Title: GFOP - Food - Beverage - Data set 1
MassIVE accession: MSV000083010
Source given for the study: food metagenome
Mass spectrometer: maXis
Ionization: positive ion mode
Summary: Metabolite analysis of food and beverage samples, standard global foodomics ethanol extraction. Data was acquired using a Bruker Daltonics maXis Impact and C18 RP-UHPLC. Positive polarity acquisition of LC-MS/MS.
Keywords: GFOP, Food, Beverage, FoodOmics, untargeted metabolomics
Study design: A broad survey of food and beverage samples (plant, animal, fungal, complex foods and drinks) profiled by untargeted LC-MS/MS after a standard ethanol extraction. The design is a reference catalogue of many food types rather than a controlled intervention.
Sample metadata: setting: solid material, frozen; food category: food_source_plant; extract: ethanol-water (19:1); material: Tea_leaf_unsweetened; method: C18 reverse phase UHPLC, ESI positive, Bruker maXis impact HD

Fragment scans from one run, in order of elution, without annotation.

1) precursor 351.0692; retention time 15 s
[84.045 [66] 129.105 [116] 130.051 [73] 130.098 [31] 136.064 [29] 158.081 [580] 159.085 [73] 175.108 [999] 176.110 [77] 203.054 [31] 351.065 [68]]

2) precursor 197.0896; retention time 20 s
[110.073 [218] 123.043 [166] 138.066 [999] 139.039 [49] 139.070 [79] 156.067 [57] 195.087 [275]]

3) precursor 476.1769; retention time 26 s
[86.098 [392] 87.101 [49] 132.102 [999] 133.106 [112] 144.069 [46] 153.019 [594] 154.025 [37] 358.949 [125] 394.971 [35]]

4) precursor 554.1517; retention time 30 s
[146.060 [95] 147.044 [28] 147.065 [20] 153.019 [347] 154.016 [13] 164.071 [999] 165.042 [13] 165.074 [89] 192.066 [184] 193.068 [22] 210.076 [503] 211.079 [48] 345.077 [14] 389.045 [14]]

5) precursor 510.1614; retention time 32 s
[103.055 [21] 120.081 [919] 121.083 [79] 131.050 [52] 149.057 [96] 153.019 [167] 166.087 [999] 167.089 [102] 181.074 [48]]

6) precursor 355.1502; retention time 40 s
[114.091 [27] 129.104 [32] 130.051 [42] 139.042 [102] 151.036 [26] 158.081 [661] 159.084 [53] 163.038 [999] 164.043 [63] 175.031 [56] 175.108 [69] 181.070 [112] 192.040 [33] 237.032 [40] 273.049 [34]]

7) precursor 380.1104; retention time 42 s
[138.067 [190] 163.063 [29] 181.072 [999] 182.077 [88] 203.055 [867] 204.057 [35] 218.054 [19] 219.021 [39] 221.065 [140] 237.028 [119] 238.036 [20] 255.040 [277] 273.051 [556] 274.051 [56] 277.042 [21] 374.095 [24]]

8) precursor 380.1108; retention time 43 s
[137.085 [38] 138.068 [206] 181.072 [999] 182.075 [76] 203.054 [816] 204.052 [49] 219.020 [83] 220.123 [24] 221.061 [133] 237.029 [73] 255.042 [236] 273.050 [543] 274.049 [27] 277.038 [29] 291.060 [26] 374.091 [33]]

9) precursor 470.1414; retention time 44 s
[138.065 [84] 139.037 [30] 153.019 [29] 163.064 [31] 181.072 [999] 182.075 [129] 218.055 [41] 225.034 [56] 237.031 [54] 255.036 [125] 273.050 [267] 274.052 [47] 399.088 [53] 400.081 [36] 417.094 [401] 418.108 [33] 435.100 [50]]

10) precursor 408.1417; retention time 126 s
[144.037 [96] 153.044 [85] 166.046 [150] 175.050 [112] 194.081 [77] 195.059 [70] 195.087 [126] 196.050 [43] 201.071 [41] 204.062 [225] 210.076 [101] 214.060 [36] 217.070 [686] 223.067 [128] 232.072 [791] 235.080 [210] 241.077 [999] 242.077 [41] 269.055 [76] 273.051 [47] 287.066 [115] 320.106 [377]]

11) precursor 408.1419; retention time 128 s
[138.067 [47] 144.037 [103] 153.042 [110] 166.045 [165] 175.050 [122] 194.080 [85] 195.058 [52] 195.088 [121] 196.049 [41] 201.073 [42] 204.062 [204] 210.076 [91] 217.069 [759] 223.067 [129] 232.072 [937] 235.080 [200] 241.077 [999] 242.078 [38] 269.056 [86] 273.051 [72] 287.066 [141] 320.106 [320]]

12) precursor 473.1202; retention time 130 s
[84.934 [23] 84.961 [308] 102.970 [84] 120.981 [47] 195.087 [108] 241.074 [50] 269.058 [31] 279.041 [128] 283.063 [34] 287.066 [48] 295.041 [24] 297.050 [611] 298.054 [79] 301.074 [31] 315.061 [999] 316.059 [107] 317.067 [36]]

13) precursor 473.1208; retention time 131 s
[84.961 [311] 102.972 [63] 139.038 [19] 195.089 [116] 239.070 [19] 269.054 [19] 279.042 [110] 280.041 [20] 283.062 [47] 287.068 [40] 297.052 [484] 298.051 [36] 301.071 [33] 315.061 [999] 316.065 [93] 317.066 [22] 320.101 [28]]

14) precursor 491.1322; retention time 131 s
[158.995 [40] 163.038 [123] 195.088 [565] 196.090 [30] 249.027 [28] 251.023 [205] 267.020 [70] 269.032 [999] 270.036 [170] 271.015 [39] 273.030 [51] 285.031 [96] 287.062 [31] 295.013 [87] 299.008 [36] 313.022 [270] 314.023 [56] 315.058 [63] 353.076 [45] 371.087 [32] 393.044 [29] 443.115 [40]]

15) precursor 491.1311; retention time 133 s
[84.963 [32] 138.064 [49] 163.037 [91] 195.088 [682] 196.091 [62] 251.021 [219] 267.015 [65] 269.033 [999] 270.032 [67] 271.012 [36] 271.037 [32] 273.027 [39] 285.028 [94] 287.061 [54] 295.012 [84] 297.049 [48] 299.008 [71] 313.024 [306] 314.034 [73] 353.076 [77] 357.075 [33] 365.072 [42]]

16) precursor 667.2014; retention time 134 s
[84.961 [74] 102.971 [13] 195.086 [17] 279.040 [98] 297.051 [511] 298.054 [82] 299.057 [13] 315.062 [999] 316.065 [138] 317.062 [23] 318.065 [10] 471.100 [10] 473.124 [53] 474.123 [11] 491.133 [32] 558.007 [11] 622.030 [118] 623.035 [27]]

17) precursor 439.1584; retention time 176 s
[106.033 [27] 123.044 [36] 138.049 [52] 153.021 [61] 157.049 [37] 185.044 [125] 202.058 [104] 203.062 [29] 259.079 [38] 439.156 [999]]

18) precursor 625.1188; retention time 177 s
[139.039 [30] 277.035 [15] 331.952 [10] 351.959 [11] 393.972 [26] 413.974 [15] 415.971 [13] 455.985 [19] 475.992 [21] 477.988 [47] 540.006 [102] 541.008 [13] 558.017 [35] 622.028 [999] 623.032 [189]]

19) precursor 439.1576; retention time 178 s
[138.055 [38] 139.037 [44] 150.055 [40] 153.020 [102] 185.044 [75] 202.060 [138] 259.079 [38] 408.145 [38] 439.157 [999]]

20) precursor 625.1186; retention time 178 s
[139.039 [17] 331.953 [13] 351.960 [12] 393.971 [22] 413.978 [18] 415.972 [16] 455.988 [20] 475.994 [24] 477.990 [42] 540.007 [109] 541.011 [15] 558.017 [43] 622.029 [999] 623.031 [202]]

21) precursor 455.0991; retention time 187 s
[111.046 [49] 123.043 [93] 139.039 [999] 140.043 [100] 147.044 [100] 153.021 [149] 165.055 [77] 197.015 [64] 209.008 [80] 215.023 [60] 227.021 [71] 245.030 [91] 272.065 [55] 287.055 [48] 291.088 [70] 317.031 [67] 329.040 [69] 347.045 [249] 348.052 [87] 365.051 [189]]

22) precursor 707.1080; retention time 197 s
[139.038 [999] 140.044 [115] 151.038 [106] 153.018 [193] 163.042 [137] 205.051 [132] 249.110 [68] 289.071 [606] 290.074 [140] 325.052 [58] 327.020 [49] 345.030 [156] 363.038 [176] 364.041 [49] 365.016 [46] 377.017 [87] 497.041 [97] 515.050 [170] 516.050 [50] 533.057 [45] 685.067 [144] 686.065 [53]]

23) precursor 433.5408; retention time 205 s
[139.040 [107] 147.048 [49] 151.039 [65] 153.018 [999] 154.020 [63] 163.038 [55] 165.054 [257] 195.025 [62] 220.097 [99] 244.996 [103] 263.009 [113] 266.105 [58] 277.031 [81] 301.063 [64] 303.012 [123] 304.016 [49] 317.102 [178] 350.999 [54] 376.978 [71] 394.995 [260] 395.998 [111]]

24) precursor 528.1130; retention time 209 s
[139.039 [87] 153.021 [114] 163.038 [66] 178.050 [42] 179.033 [37] 191.034 [999] 192.036 [60] 203.035 [231] 204.038 [44] 220.063 [32] 281.043 [36] 311.113 [44] 323.058 [132] 324.057 [35] 341.067 [135] 342.072 [33]]

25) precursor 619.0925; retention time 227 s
[139.039 [67] 153.018 [999] 154.022 [101] 165.055 [102] 177.055 [18] 277.036 [48] 289.943 [16] 303.012 [20] 315.084 [17] 331.951 [25] 333.097 [30] 351.959 [20] 393.971 [48] 413.976 [42] 415.973 [42] 455.989 [47] 457.983 [17] 475.994 [60] 477.988 [94] 540.005 [290] 541.010 [24] 558.013 [78]]

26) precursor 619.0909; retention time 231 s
[153.018 [999] 154.021 [50] 277.034 [46] 289.941 [44] 303.014 [33] 331.954 [64] 333.948 [36] 351.960 [53] 353.958 [35] 391.977 [25] 393.969 [126] 401.158 [34] 413.977 [66] 415.974 [72] 455.988 [122] 457.983 [32] 475.995 [167] 477.990 [242] 478.987 [24] 540.006 [638] 541.011 [65] 558.018 [227]]

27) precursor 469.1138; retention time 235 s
[123.046 [76] 139.039 [999] 140.040 [71] 151.037 [53] 153.015 [151] 163.038 [255] 165.055 [123] 177.057 [42] 205.054 [42] 289.067 [86] 290.074 [51] 304.056 [71] 441.044 [63]]

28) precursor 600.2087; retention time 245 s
[123.043 [549] 124.046 [77] 139.041 [101] 149.060 [256] 150.064 [54] 153.018 [181] 154.025 [68] 165.055 [999] 166.058 [88] 177.056 [344] 178.054 [56] 193.086 [139] 299.089 [99] 317.103 [544] 318.105 [104] 469.112 [81]]

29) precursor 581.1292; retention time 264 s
[111.045 [50] 139.039 [999] 140.040 [92] 153.018 [158] 181.051 [50] 231.059 [48] 257.079 [56] 261.039 [220] 262.045 [57] 271.058 [52] 273.039 [59] 275.053 [111] 285.042 [69] 287.057 [120] 299.055 [54] 305.065 [68] 395.064 [48] 407.074 [77] 425.089 [116] 443.098 [311] 444.104 [95] 579.216 [81]]

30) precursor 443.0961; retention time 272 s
[105.034 [83] 123.043 [132] 139.040 [111] 147.045 [63] 151.040 [60] 153.019 [229] 159.006 [183] 289.069 [100] 304.995 [68] 425.086 [999] 426.091 [246] 441.247 [380] 441.364 [55]]

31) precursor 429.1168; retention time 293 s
[159.006 [171] 185.045 [27] 321.059 [999] 322.061 [178] 323.071 [51] 429.115 [45]]

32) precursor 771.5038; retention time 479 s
[121.101 [33] 184.074 [999] 185.073 [47] 337.254 [36] 511.394 [38] 527.369 [30] 535.412 [43] 591.435 [64] 595.469 [35] 609.353 [36] 609.453 [650] 610.456 [332] 611.465 [72] 771.502 [258]]

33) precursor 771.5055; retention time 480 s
[107.087 [44] 147.120 [30] 184.074 [964] 185.075 [67] 213.163 [48] 291.199 [33] 306.274 [31] 337.260 [36] 517.403 [64] 518.408 [29] 535.415 [53] 542.409 [29] 591.439 [60] 592.435 [29] 595.475 [92] 596.479 [37] 609.369 [31] 609.454 [999] 610.458 [320] 611.462 [109] 612.461 [29] 771.501 [244]]

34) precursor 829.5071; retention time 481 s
[184.074 [240] 313.222 [28] 535.294 [98] 536.283 [31] 569.463 [42] 829.507 [999]]

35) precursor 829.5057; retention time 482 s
[184.074 [170] 535.281 [90] 536.292 [43] 829.506 [999]]

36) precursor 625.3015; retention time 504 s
[331.955 [19] 351.960 [10] 393.970 [27] 413.975 [17] 415.971 [16] 455.988 [26] 475.994 [25] 477.989 [60] 540.004 [123] 541.011 [29] 552.275 [11] 558.016 [51] 622.029 [999] 623.032 [259] 625.303 [19]]

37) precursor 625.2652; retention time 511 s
[393.969 [27] 413.978 [22] 415.971 [20] 451.214 [18] 455.987 [23] 466.233 [32] 475.992 [30] 477.989 [50] 493.262 [23] 521.254 [25] 538.257 [93] 539.263 [37] 540.007 [131] 541.012 [23] 558.016 [54] 565.246 [70] 566.251 [51] 581.279 [18] 607.254 [24] 622.029 [999] 623.031 [249] 625.266 [193]]

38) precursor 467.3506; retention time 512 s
[466.534 [507] 467.349 [999] 467.539 [236]]

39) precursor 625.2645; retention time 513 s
[331.953 [16] 351.961 [12] 393.972 [22] 413.977 [19] 415.971 [18] 455.988 [21] 475.992 [26] 477.989 [47] 540.006 [119] 541.008 [17] 558.018 [40] 622.029 [999] 623.031 [238] 625.269 [17]]

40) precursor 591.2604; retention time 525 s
[155.007 [10] 474.235 [17] 477.393 [16] 487.248 [34] 488.256 [14] 531.239 [82] 532.243 [71] 533.252 [69] 534.255 [16] 589.236 [11] 591.262 [999]]

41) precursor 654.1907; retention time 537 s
[494.153 [84] 495.158 [33] 496.152 [41] 520.134 [13] 521.137 [28] 522.145 [38] 523.141 [29] 524.153 [19] 537.172 [21] 538.175 [16] 539.243 [193] 540.242 [89] 541.245 [18] 594.054 [10] 594.168 [999] 595.064 [13] 595.168 [310] 596.167 [416] 597.168 [104] 615.253 [39] 616.264 [22] 654.192 [32]]

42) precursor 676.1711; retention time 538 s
[539.241 [54] 561.229 [382] 562.224 [189] 600.156 [999] 601.161 [395] 602.153 [351] 603.162 [148] 605.212 [57] 616.153 [57] 637.241 [268] 638.240 [48] 644.144 [195] 646.158 [54] 658.188 [56] 676.172 [220]]

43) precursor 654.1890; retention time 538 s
[494.154 [137] 495.152 [53] 496.152 [65] 497.147 [15] 520.131 [19] 521.137 [47] 522.147 [55] 523.139 [20] 524.143 [25] 537.172 [23] 538.174 [18] 539.176 [17] 539.242 [61] 540.247 [50] 594.043 [23] 594.168 [999] 595.171 [357] 596.167 [472] 597.169 [112] 598.177 [36] 615.258 [15] 654.182 [31]]

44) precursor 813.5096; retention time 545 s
[146.987 [14] 184.073 [293] 185.077 [12] 208.000 [12] 333.245 [13] 335.256 [17] 519.293 [70] 520.292 [29] 535.289 [62] 753.472 [16] 811.498 [17] 813.514 [999]]

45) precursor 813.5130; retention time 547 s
[146.984 [11] 184.073 [264] 185.080 [22] 208.000 [11] 335.252 [13] 336.262 [10] 519.294 [55] 520.297 [15] 535.289 [43] 536.296 [24] 753.459 [9] 813.512 [999]]

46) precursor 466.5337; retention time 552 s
[81.107 [36] 466.536 [999]]

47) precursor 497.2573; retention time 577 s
[121.103 [34] 174.991 [27] 189.011 [38] 279.085 [28] 494.566 [999] 494.727 [28] 495.570 [450]]

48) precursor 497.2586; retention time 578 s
[494.565 [999] 495.570 [480]]

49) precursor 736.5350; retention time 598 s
[184.070 [31] 306.279 [14] 482.314 [20] 574.495 [17] 736.532 [999]]

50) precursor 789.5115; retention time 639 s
[184.072 [919] 185.078 [76] 511.285 [82] 512.288 [22] 533.272 [79] 534.275 [40] 613.481 [38] 614.488 [31] 787.532 [39] 787.668 [36] 789.510 [999]]

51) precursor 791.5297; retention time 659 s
[184.071 [235] 190.902 [42] 511.293 [53] 535.293 [132] 536.288 [41] 791.529 [999]]

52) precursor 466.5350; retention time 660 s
[463.304 [39] 466.535 [999]]

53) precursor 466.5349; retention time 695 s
[466.480 [70] 466.536 [999]]

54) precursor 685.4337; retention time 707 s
[496.283 [9] 685.434 [999]]

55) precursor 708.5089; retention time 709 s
[439.203 [103] 440.205 [25] 495.200 [32] 495.267 [683] 496.271 [202] 497.273 [50] 551.328 [844] 552.333 [282] 553.332 [98] 607.392 [999] 608.322 [27] 608.396 [451] 609.398 [114] 663.453 [790] 664.454 [432] 665.461 [83] 706.142 [26] 708.510 [48]]

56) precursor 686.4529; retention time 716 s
[671.117 [148] 683.433 [47] 684.433 [38] 686.447 [999]]

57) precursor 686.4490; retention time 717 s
[670.799 [89] 683.449 [50] 686.450 [999]]

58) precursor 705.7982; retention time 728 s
[539.346 [68] 705.798 [999]]

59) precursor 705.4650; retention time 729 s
[510.332 [70] 690.123 [73] 705.466 [999]]

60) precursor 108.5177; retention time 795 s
[57.939 [475] 72.939 [241] 87.004 [354] 90.949 [582] 98.007 [117] 99.949 [999] 100.947 [257] 101.949 [114]]
